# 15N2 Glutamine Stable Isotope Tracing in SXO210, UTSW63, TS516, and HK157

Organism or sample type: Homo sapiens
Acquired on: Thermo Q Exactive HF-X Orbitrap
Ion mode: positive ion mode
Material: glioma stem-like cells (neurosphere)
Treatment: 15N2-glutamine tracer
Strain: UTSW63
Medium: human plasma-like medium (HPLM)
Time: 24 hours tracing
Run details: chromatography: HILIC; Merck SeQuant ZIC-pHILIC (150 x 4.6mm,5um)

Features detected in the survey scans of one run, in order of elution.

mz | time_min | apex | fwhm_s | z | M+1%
691.508 | 1.10 | 2.6e5 | 8 | - | -
121.101 | 1.10 | 2.4e5 | 3 | - | -
118.065 | 1.10 | 2.3e5 | 14 | - | -
300.860 | 1.10 | 1.9e5 | 6 | - | -
153.090 | 1.10 | 1.3e5 | 12 | - | -
357.354 | 1.12 | 2.8e5 | 17 | - | -
181.158 | 1.12 | 2.5e5 | 7 | - | -
170.117 | 1.12 | 2.0e5 | 7 | - | -
398.398 | 1.12 | 1.5e5 | 7 | - | -
183.078 | 1.12 | 1.1e5 | 6 | - | -
688.490 | 1.13 | 8.6e4 | 7 | - | -
175.147 | 1.15 | 2.7e5 | 14 | - | -
664.489 | 1.15 | 2.3e5 | 7 | - | -
81.394 | 1.15 | 1.8e5 | 5 | - | -
738.445 | 1.15 | 1.8e5 | 9 | - | -
482.419 | 1.15 | 1.4e5 | 7 | - | -
716.432 | 1.15 | 1.3e5 | 7 | - | -
332.278 | 1.17 | 1.8e5 | 7 | - | -
217.106 | 1.17 | 1.5e5 | 7 | - | -
331.339 | 1.17 | 1.4e5 | 21 | - | -
812.668 | 1.17 | 8.8e4 | 14 | - | -
214.179 | 1.19 | 2.5e5 | 17 | - | -
779.576 | 1.19 | 8.8e4 | 17 | - | -
650.895 | 1.19 | 7.3e4 | 9 | - | -
136.112 | 1.21 | 2.0e5 | 10 | - | -
97.076 | 1.21 | 1.1e5 | 77 | - | -
123.080 | 1.21 | 9.8e4 | 12 | - | -
676.544 | 1.23 | 9.6e4 | 7 | - | -
607.556 | 1.23 | 6.5e4 | 13 | - | -
89.079 | 1.23 | 6.5e4 | 13 | - | -
632.567 | 1.25 | 1.2e5 | 16 | - | -
288.289 | 1.25 | 7.5e4 | 11 | - | -
428.310 | 1.27 | 1.6e5 | 28 | - | -
564.357 | 1.27 | 1.5e5 | 5 | - | -
812.541 | 1.27 | 1.2e5 | 11 | - | -
172.152 | 1.27 | 8.1e4 | 26 | - | -
251.184 | 1.27 | 7.9e4 | 7 | - | -
841.575 | 1.27 | 7.6e4 | 13 | - | -
550.627 | 1.27 | 6.8e4 | 17 | - | -
165.163 | 1.27 | 4.2e4 | 9 | - | -
456.403 | 1.29 | 2.5e5 | 17 | - | -
763.600 | 1.29 | 2.4e5 | 12 | - | -
675.541 | 1.29 | 1.7e5 | 20 | - | -
424.340 | 1.29 | 1.3e5 | 34 | - | -
420.271 | 1.29 | 1.2e5 | 6 | - | -
525.373 | 1.29 | 1.1e5 | 33 | - | -
200.164 | 1.29 | 1.1e5 | 9 | - | -
83.061 | 1.29 | 1.0e5 | 14 | - | -
906.602 | 1.29 | 8.5e4 | 11 | - | -
523.244 | 1.29 | 6.2e4 | 24 | - | -
613.553 | 1.29 | 4.8e4 | 6 | - | -
178.122 | 1.29 | 4.6e4 | 10 | - | -
702.561 | 1.31 | 2.0e5 | 12 | - | -
258.278 | 1.31 | 1.4e5 | 24 | - | -
762.526 | 1.31 | 9.8e4 | 21 | - | -
576.505 | 1.31 | 8.5e4 | 15 | - | -
139.111 | 1.31 | 8.4e4 | 13 | - | -
602.520 | 1.31 | 7.2e4 | 12 | - | -
550.385 | 1.31 | 7.0e4 | 13 | - | -
606.447 | 1.31 | 5.8e4 | 8 | - | -
155.106 | 1.33 | 1.8e5 | 12 | - | -
733.618 | 1.33 | 1.4e5 | 17 | - | -
401.344 | 1.33 | 1.3e5 | 23 | - | -
292.274 | 1.33 | 1.1e5 | 14 | - | -
99.091 | 1.33 | 9.3e4 | 8 | - | -
325.247 | 1.35 | 1.3e5 | 14 | - | -
216.195 | 1.35 | 7.6e4 | 7 | - | -
290.360 | 1.35 | 6.7e4 | 20 | - | -
115.075 | 1.35 | 6.7e4 | 14 | - | -
116.107 | 1.35 | 6.7e4 | 10 | - | -
152.128 | 1.35 | 6.7e4 | 5 | - | -
391.319 | 1.35 | 4.6e4 | 13 | - | -
135.101 | 1.37 | 2.5e5 | 8 | - | -
476.305 | 1.37 | 1.5e5 | 17 | - | -
452.372 | 1.37 | 1.4e5 | 21 | - | -
546.353 | 1.37 | 1.2e5 | 35 | - | -
158.117 | 1.37 | 1.0e5 | 9 | - | -
246.151 | 1.37 | 6.6e4 | 8 | - | -
574.385 | 1.37 | 4.9e4 | 22 | - | -
652.409 | 1.37 | 4.7e4 | 9 | - | -
358.206 | 1.37 | 4.6e4 | 6 | - | -
432.279 | 1.39 | 2.6e5 | 19 | - | -
186.123 | 1.39 | 4.4e4 | 8 | - | -
243.206 | 1.41 | 6.3e4 | 20 | - | -
257.221 | 1.41 | 5.8e4 | 12 | - | -
288.252 | 1.42 | 2.3e5 | 35 | - | -
124.087 | 1.42 | 2.1e5 | 9 | - | -
398.325 | 1.42 | 1.9e5 | 35 | 1 | 30
482.235 | 1.42 | 1.1e5 | 31 | - | -
371.226 | 1.42 | 7.0e4 | 16 | - | -
785.488 | 1.42 | 6.7e4 | 9 | - | -
188.091 | 1.42 | 6.6e4 | 10 | - | -
674.510 | 1.42 | 6.6e4 | 14 | - | -
521.341 | 1.42 | 5.8e4 | 26 | - | -
329.323 | 1.42 | 4.2e4 | 7 | - | -
302.304 | 1.44 | 7.8e4 | 16 | - | -
532.338 | 1.44 | 7.7e4 | 36 | - | -
287.195 | 1.44 | 7.0e4 | 16 | - | -
795.570 | 1.44 | 4.9e4 | 15 | - | -
815.560 | 1.46 | 9.6e4 | 20 | - | -
